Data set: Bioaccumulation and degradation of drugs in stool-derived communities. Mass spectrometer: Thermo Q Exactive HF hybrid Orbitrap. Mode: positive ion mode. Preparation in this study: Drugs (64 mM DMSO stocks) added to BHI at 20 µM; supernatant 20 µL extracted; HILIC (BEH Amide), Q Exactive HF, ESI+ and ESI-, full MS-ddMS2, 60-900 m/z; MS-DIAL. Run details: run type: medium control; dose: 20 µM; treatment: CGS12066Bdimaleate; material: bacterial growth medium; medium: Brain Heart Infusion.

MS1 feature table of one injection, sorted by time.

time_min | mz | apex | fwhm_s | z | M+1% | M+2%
2.75 | 263.1140 | 1.3e6 | 2 | - | - | -
2.75 | 543.2773 | 1.1e6 | 4 | - | - | -
2.75 | 375.2393 | 9.1e5 | 2 | - | - | -
2.75 | 328.1979 | 8.5e5 | 2 | - | - | -
2.75 | 218.1137 | 8.0e5 | 3 | - | - | -
2.75 | 562.2722 | 6.7e5 | 3 | - | - | -
2.75 | 279.1453 | 6.5e5 | 2 | - | - | -
2.75 | 295.2494 | 6.4e5 | 2 | - | - | -
2.75 | 322.1433 | 5.7e5 | 3 | - | - | -
2.75 | 654.8633 | 4.5e5 | 2 | - | - | -
2.75 | 496.7620 | 4.5e5 | 2 | - | - | -
2.75 | 661.2865 | 4.5e5 | 2 | - | - | -
2.75 | 242.1250 | 4.2e5 | 2 | - | - | -
2.75 | 490.2510 | 4.0e5 | 6 | - | - | -
2.75 | 393.2246 | 3.5e5 | 2 | - | - | -
2.76 | 360.1501 | 2.4e6 | 2 | - | - | -
2.76 | 687.3333 | 1.4e6 | 2 | 2 | 62 | -
2.76 | 659.3366 | 1.0e6 | 2 | - | - | -
2.76 | 361.2084 | 1.0e6 | 11 | - | - | -
2.76 | 179.1285 | 9.6e5 | 3 | - | - | -
2.76 | 193.1316 | 6.8e5 | 4 | - | - | -
2.76 | 363.1871 | 5.0e5 | 4 | - | - | -
2.76 | 674.2994 | 5.0e5 | 2 | - | - | -
2.76 | 326.1347 | 4.5e5 | 2 | - | - | -
2.76 | 265.1297 | 4.4e5 | 3 | - | - | -
2.76 | 445.2295 | 3.8e5 | 2 | - | - | -
2.76 | 300.1557 | 3.7e5 | 8 | - | - | -
2.77 | 336.2282 | 4.2e6 | 2 | 1 | 16 | -
2.77 | 142.0976 | 3.5e6 | 2 | - | - | -
2.77 | 437.2510 | 3.4e6 | 5 | 1 | 22 | -
2.77 | 345.2497 | 2.6e6 | 2 | 1 | 20 | -
2.77 | 375.1879 | 2.6e6 | 6 | - | - | -
2.77 | 233.1497 | 1.9e6 | 2 | - | - | -
2.77 | 357.2498 | 1.9e6 | 5 | 1 | 18 | -
2.77 | 422.2495 | 1.7e6 | 2 | - | - | -
2.77 | 304.1615 | 1.6e6 | 2 | - | - | -
2.77 | 557.3658 | 1.5e6 | 3 | 1 | 29 | -
2.77 | 287.1170 | 1.4e6 | 2 | - | - | -
2.77 | 446.2244 | 1.1e6 | 3 | - | - | -
2.77 | 404.7557 | 6.0e5 | 2 | - | - | -
2.77 | 647.3247 | 5.7e5 | 2 | - | - | -
2.77 | 469.2769 | 4.0e5 | 2 | - | - | -
2.77 | 85.0765 | 3.8e5 | 2 | - | - | -
2.77 | 149.0267 | 4.5e6 | 2 | - | - | -
2.77 | 368.2300 | 3.1e6 | 2 | 1 | 17 | -
2.77 | 253.0933 | 3.1e6 | 2 | - | - | -
2.77 | 374.6887 | 3.0e6 | 3 | 1 | 12 | -
2.77 | 64.5263 | 2.6e6 | 2 | - | - | -
2.77 | 383.2038 | 2.1e6 | 2 | 1 | 22 | -
2.77 | 653.3621 | 1.7e6 | 2 | - | - | -
2.77 | 331.0994 | 1.7e6 | 2 | - | - | -
2.77 | 188.0352 | 1.6e6 | 2 | - | - | -
2.77 | 357.1884 | 1.5e6 | 3 | - | - | -
2.77 | 722.3179 | 1.3e6 | 3 | 1 | 41 | -
2.77 | 432.2086 | 9.4e5 | 4 | - | - | -
2.77 | 180.0866 | 9.0e5 | 3 | - | - | -
2.77 | 170.1652 | 9.0e5 | 2 | - | - | -
2.77 | 334.1438 | 8.5e5 | 3 | - | - | -
2.77 | 454.1929 | 8.0e5 | 2 | - | - | -
2.77 | 499.2590 | 7.8e5 | 2 | 2 | 44 | -
2.77 | 254.6478 | 6.8e5 | 2 | - | - | -
2.77 | 167.0527 | 6.4e5 | 2 | - | - | -
2.77 | 718.3622 | 6.3e5 | 2 | - | - | -
2.77 | 601.3192 | 5.9e5 | 2 | - | - | -
2.77 | 429.7306 | 5.1e5 | 2 | - | - | -
2.77 | 409.1821 | 5.1e5 | 3 | - | - | -
2.77 | 638.4238 | 5.0e5 | 3 | - | - | -
2.77 | 248.1133 | 4.9e5 | 2 | - | - | -
2.77 | 319.7154 | 4.0e5 | 2 | - | - | -
2.78 | 340.1979 | 3.9e6 | 3 | 1 | 20 | -
2.78 | 376.1717 | 2.8e6 | 5 | - | - | -
2.78 | 231.0977 | 2.4e6 | 2 | - | - | -
2.78 | 274.0920 | 2.1e6 | 4 | - | - | -
2.78 | 364.1615 | 2.1e6 | 2 | - | - | -
2.78 | 502.2510 | 1.5e6 | 2 | - | - | -
2.78 | 487.2166 | 1.4e6 | 2 | - | - | -
2.78 | 303.1455 | 9.3e5 | 2 | - | - | -
2.78 | 431.2311 | 8.7e5 | 3 | - | - | -
2.78 | 368.1459 | 6.0e5 | 2 | - | - | -
2.78 | 369.1750 | 4.1e5 | 2 | - | - | -
2.79 | 79.0217 | 4.6e6 | 8 | - | - | -
2.79 | 230.1862 | 3.9e6 | 2 | - | - | -
2.79 | 656.3803 | 2.8e6 | 3 | 1 | 31 | -
2.79 | 519.2291 | 2.3e6 | 2 | - | - | -
2.79 | 328.6936 | 1.5e6 | 2 | 2 | 50 | -
2.79 | 361.1981 | 1.1e6 | 3 | - | - | -
2.79 | 265.0852 | 1.1e6 | 3 | - | - | -
2.79 | 423.2600 | 1.1e6 | 2 | - | - | -
2.79 | 296.0655 | 9.9e5 | 2 | - | - | -
2.79 | 327.1663 | 9.7e5 | 6 | - | - | -
2.79 | 524.2117 | 8.5e5 | 2 | - | - | -
2.79 | 390.7524 | 6.4e5 | 2 | - | - | -
2.79 | 182.9852 | 4.3e5 | 13 | - | - | -
2.79 | 502.3232 | 3.8e5 | 4 | - | - | -
2.79 | 126.0551 | 3.4e5 | 15 | - | - | -
2.79 | 389.2031 | 2.8e6 | 3 | - | - | -
2.79 | 125.0001 | 2.3e6 | 2 | - | - | -
2.79 | 545.3078 | 2.2e6 | 2 | 1 | 28 | -
2.79 | 263.1062 | 2.1e6 | 2 | - | - | -
2.79 | 198.1237 | 1.4e6 | 2 | - | - | -
2.79 | 259.2757 | 1.3e6 | 1 | - | - | -
2.79 | 64.7777 | 1.3e6 | 3 | - | - | -
2.79 | 256.9523 | 1.2e6 | 2 | - | - | -
2.79 | 573.2885 | 1.1e6 | 2 | - | - | -
2.79 | 64.7787 | 9.1e5 | 2 | - | - | -
2.79 | 460.3132 | 8.4e5 | 5 | - | - | -
2.79 | 467.2616 | 7.4e5 | 3 | - | - | -
2.79 | 433.1928 | 7.1e5 | 3 | - | - | -
2.79 | 333.1656 | 7.0e5 | 3 | - | - | -
2.79 | 579.2915 | 6.0e5 | 2 | - | - | -
2.79 | 449.2248 | 5.4e5 | 2 | - | - | -
2.79 | 316.1633 | 5.4e5 | 2 | - | - | -
2.79 | 101.0712 | 5.0e5 | 2 | - | - | -
2.79 | 136.0619 | 4.8e5 | 8 | - | - | -
2.79 | 476.2350 | 4.5e5 | 8 | - | - | -
2.80 | 259.1074 | 3.4e6 | 3 | - | - | -
2.80 | 184.0734 | 3.1e6 | 3 | - | - | -
2.80 | 477.2194 | 2.0e6 | 2 | - | - | -
2.80 | 329.1824 | 1.9e6 | 3 | - | - | -
2.80 | 551.2842 | 1.4e6 | 1 | - | - | -
2.80 | 342.0699 | 7.7e5 | 2 | - | - | -
2.80 | 430.2775 | 6.1e5 | 5 | - | - | -
2.80 | 424.2194 | 5.6e5 | 3 | - | - | -
2.80 | 376.1909 | 5.1e5 | 4 | - | - | -
2.80 | 241.1296 | 5.0e5 | 3 | - | - | -
2.80 | 687.3912 | 4.5e5 | 3 | - | - | -
2.80 | 84.0447 | 4.6e6 | 1 | - | - | -
2.80 | 359.2653 | 3.7e6 | 6 | 1 | 22 | -
2.80 | 109.0690 | 2.9e6 | 2 | - | - | -
2.80 | 333.1920 | 2.7e6 | 3 | - | - | -
2.80 | 252.1709 | 1.9e6 | 3 | - | - | -
2.80 | 83.0608 | 1.5e6 | 2 | - | - | -
2.80 | 325.0431 | 1.4e6 | 3 | - | - | -
2.80 | 780.4984 | 1.3e6 | 2 | - | - | -
2.80 | 608.2963 | 9.6e5 | 2 | - | - | -
2.80 | 61.0317 | 9.3e5 | 2 | - | - | -
2.80 | 650.3662 | 9.0e5 | 4 | - | - | -
2.80 | 440.2252 | 8.4e5 | 2 | - | - | -
2.80 | 423.2354 | 7.7e5 | 5 | - | - | -
2.80 | 442.2775 | 7.3e5 | 8 | - | - | -
2.80 | 598.3924 | 6.9e5 | 2 | - | - | -
2.80 | 234.1167 | 6.5e5 | 2 | - | - | -
2.81 | 588.2989 | 1.9e6 | 3 | - | - | -
2.81 | 192.0867 | 1.4e6 | 3 | - | - | -
2.81 | 227.1029 | 1.3e6 | 3 | - | - | -
2.81 | 390.1975 | 1.1e6 | 2 | - | - | -
2.81 | 606.2617 | 9.4e5 | 2 | - | - | -
2.81 | 74.0242 | 9.2e5 | 5 | - | - | -
2.81 | 98.0239 | 8.9e5 | 2 | - | - | -
2.81 | 292.1501 | 8.6e5 | 4 | - | - | -
2.81 | 245.1263 | 7.6e5 | 2 | - | - | -
2.81 | 302.5199 | 7.3e5 | 3 | - | - | -
2.81 | 296.1606 | 7.1e5 | 1 | - | - | -
2.81 | 226.1550 | 7.0e5 | 3 | - | - | -
2.81 | 61.0326 | 6.9e5 | 2 | - | - | -
2.81 | 297.1080 | 6.7e5 | 2 | - | - | -
2.81 | 391.1822 | 6.4e5 | 8 | - | - | -
2.81 | 261.1940 | 6.0e5 | 4 | - | - | -
2.81 | 63.2034 | 5.5e5 | 2 | - | - | -
2.82 | 116.0344 | 4.3e6 | 2 | - | - | -
2.82 | 319.1400 | 2.5e6 | 2 | - | - | -
2.82 | 428.2866 | 1.7e6 | 3 | 1 | 29 | -
2.82 | 199.0827 | 1.5e6 | 2 | - | - | -
2.82 | 248.1241 | 1.4e6 | 3 | - | - | -
2.82 | 274.1397 | 1.4e6 | 3 | - | - | -
2.82 | 398.2040 | 1.3e6 | 3 | - | - | -
2.82 | 436.2405 | 1.2e6 | 2 | - | - | -
2.82 | 408.1977 | 1.1e6 | 6 | - | - | -
2.82 | 531.2776 | 9.7e5 | 3 | - | - | -
2.82 | 155.0427 | 8.5e5 | 2 | - | - | -
2.82 | 65.0485 | 7.7e5 | 3 | - | - | -
2.82 | 660.3195 | 7.6e5 | 2 | - | - | -
2.82 | 72.0499 | 7.2e5 | 5 | - | - | -
2.82 | 359.1561 | 6.6e5 | 2 | - | - | -
2.82 | 70.0293 | 6.4e5 | 2 | - | - | -
2.82 | 65.0496 | 6.1e5 | 3 | - | - | -
2.82 | 486.2334 | 6.1e5 | 2 | - | - | -
2.82 | 72.0511 | 5.4e5 | 5 | - | - | -
2.82 | 457.2408 | 5.0e5 | 6 | - | - | -
2.82 | 151.0793 | 2.6e6 | 2 | - | - | -
2.82 | 385.1288 | 2.6e6 | 2 | - | - | -
2.82 | 362.1557 | 2.5e6 | 3 | - | - | -
2.82 | 302.1349 | 2.0e6 | 2 | - | - | -
2.82 | 149.0576 | 1.6e6 | 2 | - | - | -
2.82 | 453.2456 | 1.5e6 | 3 | - | - | -
2.82 | 134.0579 | 1.2e6 | 2 | - | - | -
2.82 | 387.1988 | 9.0e5 | 2 | - | - | -
2.82 | 150.0760 | 8.8e5 | 2 | - | - | -
2.82 | 131.0340 | 7.8e5 | 2 | - | - | -
2.82 | 448.1829 | 7.4e5 | 2 | - | - | -
2.82 | 264.1083 | 6.7e5 | 6 | - | - | -
2.82 | 599.8564 | 6.4e5 | 2 | - | - | -
2.82 | 299.1006 | 6.0e5 | 2 | - | - | -
2.82 | 367.1716 | 6.0e5 | 3 | - | - | -
2.82 | 171.0764 | 5.3e5 | 2 | - | - | -
2.82 | 442.3027 | 4.7e5 | 3 | - | - | -
2.82 | 85.0288 | 4.7e5 | 4 | - | - | -
2.82 | 243.1451 | 3.4e5 | 2 | - | - | -
2.82 | 166.0975 | 3.3e5 | 5 | - | - | -
2.83 | 359.2403 | 4.4e6 | 4 | 1 | 15 | -
2.83 | 188.1758 | 4.3e6 | 2 | - | - | -
2.83 | 389.2507 | 3.2e6 | 2 | 1 | 12 | -
2.83 | 201.0871 | 2.6e6 | 2 | - | - | -
2.83 | 283.6502 | 2.3e6 | 2 | - | - | -
2.83 | 620.2773 | 2.2e6 | 2 | - | - | -
2.83 | 275.1252 | 2.0e6 | 2 | - | - | -
2.83 | 678.3204 | 1.9e6 | 2 | 1 | 46 | -
2.83 | 343.1726 | 1.6e6 | 2 | - | - | -
2.83 | 162.0761 | 1.5e6 | 4 | - | - | -
2.83 | 393.2245 | 1.4e6 | 2 | - | - | -
2.83 | 419.1772 | 1.3e6 | 2 | - | - | -
2.83 | 189.0871 | 1.0e6 | 2 | - | - | -
2.83 | 370.2086 | 1.0e6 | 5 | - | - | -
2.83 | 289.1508 | 1.0e6 | 4 | - | - | -
2.83 | 395.2292 | 9.4e5 | 2 | - | - | -
2.83 | 239.1504 | 7.6e5 | 2 | - | - | -
2.83 | 509.2713 | 7.1e5 | 2 | - | - | -
2.83 | 377.2214 | 6.4e5 | 2 | - | - | -
2.83 | 417.1986 | 6.0e5 | 4 | - | - | -
2.83 | 287.1715 | 4.1e5 | 3 | - | - | -
2.83 | 301.1507 | 3.4e6 | 2 | - | - | -
2.83 | 282.1184 | 2.8e6 | 4 | 1 | 12 | -
2.83 | 238.1550 | 2.8e6 | 2 | - | - | -
2.83 | 566.2936 | 2.3e6 | 2 | 1 | 50 | -
2.83 | 364.1533 | 1.6e6 | 2 | - | - | -
2.83 | 379.2087 | 1.4e6 | 3 | - | - | -
2.83 | 373.2559 | 1.4e6 | 3 | - | - | -
2.83 | 402.2712 | 1.3e6 | 3 | - | - | -
2.83 | 359.1926 | 1.2e6 | 3 | - | - | -
2.83 | 354.2135 | 9.6e5 | 2 | - | - | -
2.83 | 218.1864 | 7.9e5 | 2 | - | - | -
2.83 | 254.1500 | 7.6e5 | 2 | - | - | -
2.83 | 228.1707 | 6.6e5 | 3 | - | - | -
2.83 | 388.2189 | 6.5e5 | 3 | - | - | -
2.83 | 458.2975 | 6.3e5 | 5 | - | - | -
2.83 | 324.6624 | 6.0e5 | 2 | - | - | -
2.83 | 186.1237 | 5.9e5 | 2 | - | - | -
2.83 | 454.2358 | 5.6e5 | 3 | - | - | -
2.83 | 360.2243 | 5.5e5 | 3 | - | - | -
2.83 | 610.3315 | 5.0e5 | 2 | - | - | -
2.83 | 312.1919 | 4.2e5 | 3 | - | - | -
2.83 | 113.0712 | 4.0e5 | 2 | - | - | -
2.84 | 203.1392 | 4.1e6 | 2 | - | - | -
2.84 | 454.3026 | 3.1e6 | 3 | 1 | 22 | -
2.84 | 204.0980 | 2.9e6 | 2 | - | - | -
2.84 | 458.2243 | 2.3e6 | 3 | 1 | 23 | -
2.84 | 131.1292 | 2.0e6 | 2 | - | - | -
2.84 | 415.1938 | 1.9e6 | 2 | - | - | -
2.84 | 408.2344 | 1.5e6 | 3 | - | - | -
2.84 | 447.2275 | 1.4e6 | 2 | 2 | 41 | -
2.84 | 198.0527 | 1.4e6 | 2 | - | - | -
2.84 | 371.2404 | 8.3e5 | 3 | - | - | -
2.84 | 365.2184 | 6.7e5 | 3 | - | - | -
2.84 | 99.3035 | 5.8e5 | 2 | - | - | -
2.84 | 238.0452 | 5.6e5 | 2 | - | - | -
2.84 | 272.1245 | 4.1e5 | 3 | - | - | -
2.84 | 99.3054 | 4.0e5 | 2 | - | - | -
2.85 | 552.2304 | 4.1e6 | 3 | 1 | 29 | -
2.85 | 326.1824 | 4.1e6 | 3 | 1 | 18 | -
2.85 | 170.0925 | 4.0e6 | 2 | - | - | -
2.85 | 274.2125 | 2.6e6 | 2 | - | - | -
2.85 | 212.1394 | 1.7e6 | 2 | - | - | -
2.85 | 227.6549 | 1.7e6 | 3 | 2 | 34 | -
2.85 | 211.1079 | 1.5e6 | 2 | - | - | -
2.85 | 446.2258 | 9.4e5 | 2 | - | - | -
2.85 | 164.1289 | 8.9e5 | 2 | - | - | -
2.85 | 137.6100 | 6.3e5 | 2 | - | - | -
2.85 | 374.2040 | 6.2e5 | 3 | - | - | -
2.85 | 189.1234 | 5.4e5 | 4 | - | - | -
2.85 | 488.3074 | 5.3e5 | 5 | - | - | -
2.85 | 264.1688 | 4.4e5 | 4 | - | - | -
2.85 | 427.2301 | 4.1e5 | 4 | - | - | -
2.85 | 318.1655 | 3.3e5 | 2 | - | - | -
2.85 | 644.3075 | 3.8e6 | 2 | 1 | 28 | -
2.85 | 341.2184 | 2.9e6 | 2 | 1 | 20 | -
2.85 | 713.4195 | 2.1e6 | 3 | 1 | 40 | -
2.85 | 723.3651 | 2.0e6 | 2 | 3 | 137 | -
2.85 | 315.1662 | 1.9e6 | 2 | - | - | -
2.85 | 213.1710 | 1.5e6 | 2 | - | - | -
2.85 | 511.2507 | 1.4e6 | 4 | - | - | -
2.85 | 343.2342 | 1.3e6 | 4 | - | - | -
2.85 | 533.2676 | 8.7e5 | 2 | - | - | -
2.85 | 131.3327 | 6.8e5 | 2 | - | - | -
2.85 | 372.1880 | 6.6e5 | 4 | - | - | -
2.85 | 131.3358 | 4.9e5 | 2 | - | - | -
2.85 | 355.7137 | 4.8e5 | 2 | - | - | -
2.85 | 395.7448 | 4.5e5 | 2 | - | - | -
2.86 | 334.1610 | 4.7e6 | 2 | 1 | 12 | -
2.86 | 290.1347 | 4.3e6 | 2 | 1 | 12 | -
2.86 | 252.1079 | 3.8e6 | 5 | 1 | 12 | -
2.86 | 442.7477 | 2.8e6 | 2 | 2 | 43 | -
2.86 | 463.2039 | 2.5e6 | 2 | 1 | 16 | 29
2.86 | 387.1876 | 2.2e6 | 2 | - | - | -
2.86 | 348.0706 | 2.0e6 | 2 | - | - | -
2.86 | 443.2182 | 1.8e6 | 2 | 2 | 57 | -
2.86 | 278.1349 | 1.6e6 | 3 | - | - | -
2.86 | 502.2986 | 1.6e6 | 2 | - | - | -
2.86 | 351.2029 | 1.4e6 | 2 | - | - | -
2.86 | 519.2935 | 1.4e6 | 2 | - | - | -
2.86 | 450.2571 | 1.3e6 | 3 | 1 | 23 | -
2.86 | 319.1501 | 1.2e6 | 2 | - | - | -
2.86 | 287.1173 | 9.7e5 | 2 | - | - | -
2.86 | 288.2278 | 9.2e5 | 2 | - | - | -
2.86 | 507.2689 | 8.6e5 | 2 | 2 | 50 | -
2.86 | 157.1336 | 7.9e5 | 2 | - | - | -
2.86 | 214.6345 | 7.6e5 | 2 | - | - | -
2.86 | 434.2245 | 6.5e5 | 4 | - | - | -
2.86 | 303.1744 | 6.4e5 | 2 | - | - | -
2.86 | 423.2228 | 5.4e5 | 2 | - | - | -
2.86 | 582.2881 | 5.3e5 | 2 | - | - | -
2.86 | 268.1656 | 4.8e5 | 4 | - | - | -
2.86 | 757.3743 | 4.6e5 | 2 | - | - | -
2.86 | 103.1233 | 4.5e5 | 2 | - | - | -
2.86 | 669.3567 | 4.4e5 | 2 | - | - | -
2.86 | 473.3090 | 3.9e5 | 4 | - | - | -
2.87 | 416.2140 | 3.2e6 | 2 | - | - | -
2.87 | 375.2355 | 2.8e6 | 3 | 1 | 16 | -
2.87 | 428.2617 | 2.6e6 | 2 | 1 | 20 | -
2.87 | 600.2987 | 2.6e6 | 2 | 1 | 24 | -
2.87 | 234.0973 | 1.9e6 | 4 | - | - | -
2.87 | 724.3154 | 1.7e6 | 2 | 1 | 37 | -
2.87 | 418.2661 | 1.6e6 | 3 | 1 | 27 | -
2.87 | 365.1054 | 1.3e6 | 2 | - | - | -
2.87 | 384.1880 | 1.2e6 | 6 | - | - | -
2.87 | 428.2145 | 1.1e6 | 3 | - | - | -
2.87 | 409.2202 | 1.1e6 | 3 | - | - | -
2.87 | 198.0874 | 1.0e6 | 3 | - | - | -
2.87 | 559.2721 | 1.0e6 | 2 | - | - | -
2.87 | 444.2815 | 9.5e5 | 4 | - | - | -
2.87 | 679.6847 | 9.0e5 | 2 | 3 | 162 | -
2.87 | 403.1824 | 8.2e5 | 3 | - | - | -
2.87 | 358.1722 | 8.0e5 | 4 | - | - | -
2.87 | 485.2352 | 7.4e5 | 2 | - | - | -
2.87 | 409.2445 | 7.3e5 | 3 | - | - | -
2.87 | 300.1665 | 7.0e5 | 3 | - | - | -
2.87 | 352.7265 | 6.8e5 | 2 | - | - | -
2.87 | 432.2820 | 6.7e5 | 3 | - | - | -
2.87 | 325.1133 | 6.5e5 | 2 | - | - | -
2.87 | 488.2833 | 6.5e5 | 3 | - | - | -
2.87 | 318.1298 | 6.1e5 | 5 | - | - | -
2.87 | 596.3766 | 5.8e5 | 2 | - | - | -
2.87 | 515.3192 | 5.5e5 | 2 | - | - | -
2.87 | 405.7817 | 5.4e5 | 2 | - | - | -
2.87 | 373.1834 | 5.2e5 | 4 | - | - | -
2.87 | 529.3344 | 5.2e5 | 2 | - | - | -
2.87 | 318.2028 | 4.8e5 | 4 | - | - | -
2.87 | 223.0747 | 4.3e5 | 4 | - | - | -
2.88 | 206.1520 | 4.4e6 | 3 | 2 | 25 | -
2.88 | 405.1981 | 3.2e6 | 4 | 1 | 18 | 12
2.88 | 414.2714 | 3.1e6 | 2 | 1 | 25 | -
2.88 | 661.3311 | 2.6e6 | 2 | 3 | 111 | -
2.88 | 398.2038 | 1.3e6 | 2 | - | - | -
2.88 | 267.1012 | 9.2e5 | 2 | - | - | -
2.88 | 381.2136 | 8.1e5 | 3 | - | - | -
2.88 | 421.1926 | 5.9e5 | 4 | - | - | -
2.88 | 414.2108 | 4.6e5 | 2 | - | - | -
2.88 | 278.6766 | 4.2e5 | 2 | - | - | -
2.88 | 179.1285 | 3.6e6 | 2 | 2 | 17 | -
2.88 | 443.7429 | 2.8e6 | 3 | 2 | 49 | -
2.88 | 373.2448 | 2.5e6 | 3 | - | - | -
2.88 | 294.1674 | 2.1e6 | 2 | - | - | -
2.88 | 400.2556 | 1.5e6 | 2 | - | - | -
2.88 | 617.6509 | 1.4e6 | 2 | 3 | 78 | -
2.88 | 187.1260 | 1.4e6 | 3 | 2 | 16 | -
2.88 | 147.5873 | 1.1e6 | 3 | - | - | -
2.88 | 111.5591 | 1.1e6 | 2 | - | - | -
2.88 | 435.2085 | 1.1e6 | 2 | - | - | -
2.88 | 589.2825 | 8.2e5 | 3 | - | - | -
2.88 | 111.5616 | 8.1e5 | 2 | - | - | -
2.88 | 174.1602 | 6.6e5 | 3 | - | - | -
2.88 | 376.2267 | 6.1e5 | 2 | - | - | -
2.88 | 626.3874 | 5.3e5 | 3 | - | - | -
2.88 | 349.1904 | 4.9e5 | 2 | - | - | -
2.88 | 313.6973 | 4.6e5 | 2 | - | - | -
2.89 | 369.2498 | 4.4e6 | 2 | 1 | 14 | -
2.89 | 549.3036 | 3.8e6 | 2 | 1 | 31 | -
2.89 | 357.2498 | 3.7e6 | 2 | 1 | 22 | -
2.89 | 185.1285 | 3.6e6 | 3 | 2 | 15 | -
2.89 | 402.2463 | 2.2e6 | 4 | 1 | 17 | -
2.89 | 422.2505 | 2.1e6 | 3 | 1 | 19 | -
2.89 | 416.2618 | 1.8e6 | 3 | - | - | -
2.89 | 425.7246 | 1.3e6 | 2 | 2 | 30 | -
2.89 | 383.2038 | 1.2e6 | 4 | - | - | -
2.89 | 546.2404 | 1.2e6 | 2 | 1 | 41 | -
2.89 | 318.6770 | 8.9e5 | 2 | - | - | -
2.89 | 250.1658 | 7.5e5 | 3 | - | - | -
2.89 | 455.2254 | 7.3e5 | 4 | - | - | -
2.89 | 521.2766 | 7.1e5 | 2 | - | - | -
2.89 | 325.0431 | 6.2e5 | 2 | - | - | -
2.89 | 61.5447 | 6.2e5 | 3 | - | - | -
2.89 | 474.2676 | 5.8e5 | 4 | - | - | -
2.89 | 229.1547 | 5.6e5 | 2 | - | - | -
2.89 | 68.5461 | 5.5e5 | 2 | - | - | -
2.89 | 460.2763 | 5.3e5 | 4 | - | - | -
2.89 | 224.1394 | 5.3e5 | 2 | - | - | -
2.89 | 547.2905 | 5.3e5 | 3 | - | - | -
2.89 | 499.2991 | 4.9e5 | 3 | - | - | -
2.89 | 548.2929 | 4.8e5 | 2 | - | - | -
2.89 | 61.5457 | 4.6e5 | 3 | - | - | -
2.89 | 247.1782 | 4.5e5 | 2 | - | - | -
